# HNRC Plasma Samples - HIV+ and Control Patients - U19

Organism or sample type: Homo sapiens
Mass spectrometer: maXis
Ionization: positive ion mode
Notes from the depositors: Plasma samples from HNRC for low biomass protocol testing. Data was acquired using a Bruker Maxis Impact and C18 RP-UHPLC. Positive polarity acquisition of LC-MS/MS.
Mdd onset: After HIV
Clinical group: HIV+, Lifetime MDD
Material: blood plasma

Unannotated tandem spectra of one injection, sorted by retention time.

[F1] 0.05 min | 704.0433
644.0106 100
645.0118 13
602.0228 9
622.0395 5
677.9827 5

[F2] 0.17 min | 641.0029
602.0222 100

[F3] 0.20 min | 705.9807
216.9233 100
206.8950 44
226.9515 40
218.9200 34
232.8984 32
158.9647 32
256.8218 30
266.8513 28
208.8926 27
278.8945 26
112.8956 25
264.8532 24
96.9232 23
392.7974 21
288.9228 20
203.0551 16
191.0436 16
382.7697 16

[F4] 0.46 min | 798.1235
160.0759 100
622.0293 17
177.1022 12
161.0794 8
644.0029 5

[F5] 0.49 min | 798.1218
160.0762 100
622.0363 14
161.0805 11
177.1026 8
159.0681 4

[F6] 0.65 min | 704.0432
644.0082 100
645.0215 20
602.0267 9
86.0952 5

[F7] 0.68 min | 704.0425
644.0087 100
645.0087 17
602.0224 6
686.0186 5

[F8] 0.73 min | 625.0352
622.0291 100
623.0319 19
540.0073 11
477.9901 5
558.0163 4

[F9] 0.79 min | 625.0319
622.0286 100
623.0313 20
540.0067 11
477.9901 5

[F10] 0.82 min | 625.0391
622.0288 100
623.0317 19
540.0063 12
477.9891 5

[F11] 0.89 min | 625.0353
622.0289 100
623.0317 20
540.0062 12
477.9901 4

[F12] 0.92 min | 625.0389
622.0289 100
623.0318 19
540.0071 13
477.9899 5
558.0169 4

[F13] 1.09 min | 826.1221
622.0296 100
188.0715 34
205.0978 19
623.0281 16

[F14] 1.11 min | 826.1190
622.0283 100
188.0721 35
623.0316 10
205.0988 10
189.0763 5

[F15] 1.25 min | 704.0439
644.0106 100
602.0211 24
645.0232 14
84.0799 6
603.0231 5

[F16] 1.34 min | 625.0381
622.0291 100
623.0314 19
540.0072 12
477.9898 4
558.0167 4

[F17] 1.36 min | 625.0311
622.0287 100
623.0319 19
540.0060 11
477.9901 5

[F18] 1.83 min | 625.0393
622.0290 100
623.0314 20
540.0065 12
477.9898 5
558.0171 4

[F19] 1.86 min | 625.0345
622.0284 100
623.0321 19
540.0065 11
477.9908 4

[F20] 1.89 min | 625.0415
622.0287 100
623.0319 19
540.0073 12
477.9895 4

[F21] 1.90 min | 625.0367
622.0291 100
623.0323 19
540.0073 13
477.9904 5
558.0173 4

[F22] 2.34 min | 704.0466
644.0114 100
645.0120 15
602.0231 10

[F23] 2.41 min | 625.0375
622.0286 100
623.0319 19
540.0064 11
477.9898 5

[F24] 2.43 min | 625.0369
622.0287 100
623.0320 19
540.0065 12
477.9898 4
558.0169 4

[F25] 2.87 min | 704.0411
644.0104 100
645.0087 17
602.0209 9
622.0358 7
84.0835 5

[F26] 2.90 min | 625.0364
622.0291 100
623.0319 19
540.0068 12
477.9898 4

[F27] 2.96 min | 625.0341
622.0289 100
623.0316 20
540.0062 12
477.9902 5

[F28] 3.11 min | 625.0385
622.0285 100
623.0319 19
540.0067 12
477.9892 5
558.0175 4

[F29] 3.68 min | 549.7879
110.0713 100
296.1516 32
159.0909 30
549.7883 18
175.1194 15
86.0955 14
324.1468 14
170.0632 10
306.1220 9
288.1299 9
216.1031 8
169.0794 8
279.1247 8
165.0758 8
271.1772 7
341.1860 7
130.0634 7
158.0910 6

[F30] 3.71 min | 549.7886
110.0710 100
296.1521 38
175.1198 32
159.0921 25
324.1460 22
549.7905 21
170.0616 16
169.0767 12
271.1779 12
165.0761 11
306.1245 9
251.1294 9
297.1542 9
325.1422 8
403.1633 7
435.1745 7
357.1422 6
246.1040 6

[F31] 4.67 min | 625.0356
622.0288 100
623.0316 20
540.0064 12
477.9896 5

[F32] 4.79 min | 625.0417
622.0289 100
623.0325 20
540.0073 12
477.9895 5

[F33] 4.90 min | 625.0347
622.0286 100
623.0317 19
540.0066 13
477.9893 5

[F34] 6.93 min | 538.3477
276.1192 100
538.3465 42
258.1097 19
246.1095 16
520.3306 15
277.1250 13
240.1004 8
132.0781 6
216.0909 6
170.0557 5
247.1255 5
521.3393 5
164.0764 4
278.1263 4
116.0731 4
259.1076 4

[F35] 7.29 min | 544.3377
222.0883 100
258.1091 84
196.0716 72
240.0980 59
176.0812 41
544.3339 31
526.3281 29
527.3374 14
277.1219 12
259.1100 11
198.0899 11
223.0911 10
276.1205 10
98.0592 7
204.0745 6
210.0887 6
361.2066 6
541.3674 5

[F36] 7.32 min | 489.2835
489.2839 100
84.9622 4
419.1805 4
311.2345 4
385.1981 4
437.1883 3

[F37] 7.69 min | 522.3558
222.0887 100
240.0974 67
522.3548 49
196.0725 47
258.1095 45
504.3492 34
176.0815 32
381.2320 13
223.0906 11
241.1013 11
170.0591 10
505.3425 9
204.0779 9
197.0764 8
461.2038 7
194.0930 7
259.1107 6
133.0420 6

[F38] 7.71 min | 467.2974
467.2985 100
159.1183 13
465.2810 11
187.1475 10
131.0819 9
283.1764 9
294.3141 7
112.0495 7
185.1343 7
155.0128 6
143.0864 6
133.1017 5
242.1370 5
135.1175 5
289.2568 5

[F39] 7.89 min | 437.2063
437.2048 100
155.0107 10
124.9377 3
339.2974 3

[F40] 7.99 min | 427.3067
425.2133 100
365.1961 39
281.1370 20
366.1974 17
327.1399 12
207.0631 7
81.0686 7
121.1032 6
135.1200 5
127.0378 5
139.0750 5
81.0316 5

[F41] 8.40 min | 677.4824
677.4816 100
353.2678 9
349.2078 3
350.2580 3
331.2254 2
283.1610 2

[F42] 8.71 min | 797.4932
421.2337 100
422.2369 34
349.2112 23

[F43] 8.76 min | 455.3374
397.2330 100
325.2127 78
326.2171 21
398.2388 18
455.3319 10
453.3206 5
209.0790 4

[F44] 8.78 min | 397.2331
325.2125 100
397.2325 46
326.2129 13
327.2222 4

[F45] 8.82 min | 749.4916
397.2332 100
398.2406 20
325.2109 10
399.2680 7
203.1818 5
244.8449 5

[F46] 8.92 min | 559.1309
559.1299 100
357.0678 7
225.0581 5
301.0620 5
223.0645 4
224.0622 4
73.0452 3
299.0673 3
557.3929 3
356.0702 2
227.0387 2
287.0057 2
298.0831 2
300.0698 2
207.0339 2
285.0094 2
301.2085 2
209.0314 2

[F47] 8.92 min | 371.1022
285.0094 100
299.0644 58
267.0003 27
287.0083 25
167.0547 21
268.9876 16
281.0511 12
267.9993 12
169.0335 11
303.0194 11
356.0771 9
283.0315 9
286.0074 9
225.0437 8
91.0579 8
301.0644 7
73.0460 7
368.4220 6

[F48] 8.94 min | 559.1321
559.1287 100
357.0663 9
225.0627 8
223.0628 7
301.0602 5
356.0676 4
227.0424 4
285.0097 4
287.0100 3
423.2450 3
355.0773 3
299.0683 2
300.0612 2
224.0681 2
266.9917 2
282.0509 2
208.0311 2
351.2338 2

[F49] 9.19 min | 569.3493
265.1087 100
569.3460 21
399.2522 12
266.1123 9
283.1208 5
327.2304 5

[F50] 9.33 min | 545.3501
265.1096 100
545.3481 21
266.1126 19
543.3982 9

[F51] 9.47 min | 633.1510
633.1501 100
356.0720 11
355.0707 11
357.0729 11
223.0642 6
299.0588 6
371.1008 5
631.4735 5
359.0683 5
224.0624 5
361.0247 5
225.0398 4
286.0142 4
133.0806 4
301.0579 4
362.0298 4
197.0906 3
285.0152 3

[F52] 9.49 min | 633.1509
633.1502 100
357.0694 12
355.0709 9
225.0559 6
223.0653 6
301.0607 5
356.0670 5
299.0624 4
361.0277 4
286.0112 3
373.0977 3
285.0150 3
300.0604 3
224.0662 2
374.0992 2
358.0714 2
343.0054 2
431.0884 2

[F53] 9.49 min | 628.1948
355.0705 100
299.0621 49
223.0640 49
356.0697 45
285.0110 41
359.0287 26
225.0441 24
371.1009 23
357.0686 21
281.0538 17
266.9992 16
300.0642 15
429.0878 12
224.0653 10
360.0302 10
73.0466 10
297.0826 9
287.0066 9

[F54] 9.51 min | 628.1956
355.0706 100
223.0648 56
299.0631 47
285.0114 37
356.0714 34
225.0447 22
371.1031 22
359.0301 21
357.0683 18
300.0637 12
266.9991 12
281.0533 11
341.0206 11
301.0612 10
286.0103 9
167.0564 9
224.0666 7
360.0269 7

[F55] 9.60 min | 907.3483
907.3511 100
886.3673 2
401.2563 2
140.0695 2
493.2156 1
119.0877 1
555.0496 1

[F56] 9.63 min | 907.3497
907.3505 100
515.1890 1
119.0872 1
342.7686 1
80.9490 1
517.2044 1

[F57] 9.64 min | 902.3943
885.3846 100
886.3746 67
807.3297 38
767.2811 31
768.2955 29
690.2416 27
80.9449 26

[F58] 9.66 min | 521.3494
265.1083 100
521.3493 26
266.1110 17
283.1224 7
237.1126 6

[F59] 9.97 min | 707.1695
707.1670 100
357.0642 10
356.0737 8
301.0612 6
223.0618 6
359.0359 5
355.0720 5
373.0942 4
431.0771 4
361.0335 4
299.0726 4
358.0720 4
285.0090 3
284.8113 3
300.0631 3
297.0835 3
184.8912 3
432.0814 3

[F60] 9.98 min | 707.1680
707.1683 100
356.0705 7
357.0665 7
355.0727 6
301.0623 4
299.0624 4
223.0652 4
358.0697 3
431.0844 3
300.0637 3
359.0272 3
361.0278 3
266.9970 3
371.1003 2
281.0528 2
225.0617 2
360.0285 2
373.0908 2

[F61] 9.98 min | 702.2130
355.0712 100
223.0648 38
359.0293 38
299.0623 37
356.0709 26
371.1036 24
429.0891 21
285.0119 21
357.0705 17
360.0306 16
225.0444 16
281.0502 15
341.0179 15
297.0828 14
300.0637 12
372.1016 10
430.0923 9
445.1212 9

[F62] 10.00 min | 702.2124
355.0710 100
299.0629 54
359.0292 53
223.0641 49
356.0709 35
285.0101 31
371.1013 28
225.0448 23
357.0684 23
429.0901 22
281.0519 18
341.0199 15
300.0616 14
360.0293 14
266.9996 14
149.0444 13
73.0470 12
224.0624 12

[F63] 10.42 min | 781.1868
781.1876 100
355.0707 22
357.0705 18
356.0708 12
299.0635 10
361.0331 7
371.1007 7
373.0996 6
359.0272 6
300.0616 5
301.0593 4
358.0683 4
285.0130 4
223.0647 4
360.0327 4
372.1098 4
225.0660 4
162.9079 4

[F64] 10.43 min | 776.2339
355.0713 100
359.0289 42
299.0617 37
356.0712 34
223.0648 28
371.1019 27
357.0702 20
429.0881 17
372.1045 16
285.0111 16
281.0521 14
373.0882 13
297.0813 11
341.0185 10
360.0285 10
300.0647 10
430.0914 10
445.1190 9

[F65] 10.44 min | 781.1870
781.1872 100
357.0696 18
355.0726 18
356.0702 12
299.0659 11
359.0263 10
223.0658 8
300.0637 7
301.0579 7
285.0117 6
360.0306 6
373.0990 5
430.0906 5
361.0250 5
371.1040 5
286.0138 5
431.0839 4
224.0654 4

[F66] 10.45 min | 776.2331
355.0707 100
299.0635 49
359.0294 39
371.1016 36
356.0716 34
223.0642 26
429.0901 26
285.0103 20
357.0701 18
281.0539 16
360.0310 13
373.0956 12
341.0187 11
300.0640 11
149.0448 10
372.1031 10
267.0009 9
297.0823 9

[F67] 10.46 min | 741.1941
299.0629 100
359.0298 58
281.0516 43
149.0450 42
167.0558 30
239.0952 26
415.0364 25
355.0702 23
300.0617 22
301.0569 19
147.0652 16
341.0173 15
225.0444 15
344.9762 14
221.0868 12
416.0359 10
360.0318 10
429.0908 10

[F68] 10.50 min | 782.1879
782.1859 100
355.0742 10
358.0697 9
299.0634 9
284.8132 7
356.0704 7
357.0688 7
190.9007 6
359.0301 6
224.0665 6
287.0189 5
73.0468 5
301.0670 5
430.1025 5
361.0304 4
300.0561 4
432.0715 4
362.0258 4

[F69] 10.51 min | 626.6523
624.0345 100
623.0305 98
541.0137 20
542.0069 14
625.0379 13
394.9770 11
540.0076 9
413.9766 7
478.9904 6
558.0112 6
559.0154 6
477.9928 6
395.9699 6
190.9003 6
560.0271 5
622.0240 5
355.0724 5
393.9686 5

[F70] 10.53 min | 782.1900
782.1857 100
356.0799 23
355.0730 19
361.0290 18
358.0632 13
360.0296 13
284.8168 12
357.0695 12
281.0545 11

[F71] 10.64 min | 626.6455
623.0312 100
624.0341 85
541.0114 12
542.0101 9
190.9015 9
625.0338 8
355.0698 8
478.9896 7
540.0139 6
477.9967 5
622.0283 4

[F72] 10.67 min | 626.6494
623.0317 100
624.0346 83
541.0095 11
190.9013 8
355.0696 7
625.0441 7
542.0090 6
540.0024 6
415.9760 5
559.0244 5
477.9894 5
478.9909 4
285.0074 4

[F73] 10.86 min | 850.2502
355.0703 100
371.1024 47
299.0626 34
359.0296 32
356.0705 32
429.0890 31
223.0644 24
372.1015 20
357.0675 19
285.0103 16
445.1201 13
281.0504 13
430.0898 12
341.0190 10
360.0297 9
225.0438 8
297.0819 8
373.0983 8

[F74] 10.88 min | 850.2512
355.0702 100
371.1018 39
299.0630 36
356.0716 35
359.0304 30
223.0647 22
429.0892 21
357.0672 19
285.0100 15
372.1026 12
341.0170 11
445.1201 11
281.0514 10
360.0300 10
430.0891 8
297.0833 8
361.0264 8
300.0638 7
